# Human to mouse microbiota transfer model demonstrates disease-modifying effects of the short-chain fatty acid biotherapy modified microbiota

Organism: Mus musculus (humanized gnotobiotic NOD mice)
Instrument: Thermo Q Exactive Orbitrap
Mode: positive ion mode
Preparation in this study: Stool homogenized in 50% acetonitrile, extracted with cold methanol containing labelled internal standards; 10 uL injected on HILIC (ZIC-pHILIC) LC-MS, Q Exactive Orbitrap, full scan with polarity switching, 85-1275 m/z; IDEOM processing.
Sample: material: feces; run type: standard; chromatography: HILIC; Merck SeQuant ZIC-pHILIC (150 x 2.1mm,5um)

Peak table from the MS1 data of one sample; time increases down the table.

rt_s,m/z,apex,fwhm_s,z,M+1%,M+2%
524,340.3025,2.6e5,8,-,-,-
524,440.1820,2.4e5,26,-,-,-
524,446.9418,2.3e5,29,-,-,-
524,340.3275,2.1e5,14,2,49,-
524,145.9859,1.7e5,16,-,-,-
524,262.1443,1.6e5,15,-,-,-
524,174.1130,1.4e5,8,-,-,-
524,473.3411,1.1e5,8,-,-,-
524,132.9650,1.0e5,18,-,-,-
525,224.1864,1.1e5,9,-,-,-
526,219.0437,2.6e5,11,-,-,-
526,365.2075,1.6e5,22,-,-,-
526,142.1228,1.2e5,44,-,-,-
526,187.1081,1.1e5,8,-,-,-
527,212.1288,2.5e5,14,-,-,-
527,340.2044,1.6e5,29,-,-,-
527,472.3756,1.5e5,18,-,-,-
527,130.1757,1.1e5,14,-,-,-
528,212.0564,2.0e5,18,-,-,-
528,340.1812,2.0e5,14,-,-,-
528,340.3149,1.6e5,9,-,-,-
528,212.1232,1.5e5,9,-,-,-
528,224.0919,9.9e4,8,-,-,-
528,206.0817,2.3e5,15,-,-,-
528,245.0594,1.3e5,13,-,-,-
528,446.8468,1.2e5,5,-,-,-
528,198.1860,1.2e5,37,-,-,-
528,170.1405,1.1e5,11,-,-,-
528,319.8952,1.0e5,11,-,-,-
529,101.1092,3.3e5,13,-,-,-
530,233.9151,1.2e5,12,-,-,-
530,150.0272,1.2e5,40,-,-,-
531,357.2835,1.0e5,19,-,-,-
532,148.0396,1.3e5,27,-,-,-
532,130.0866,1.3e5,30,-,-,-
532,156.0770,8.9e4,6,-,-,-
534,403.2442,3.6e5,14,-,-,-
534,210.1495,1.2e5,6,-,-,-
535,183.0653,1.1e5,8,-,-,-
536,143.0706,2.5e5,13,-,-,-
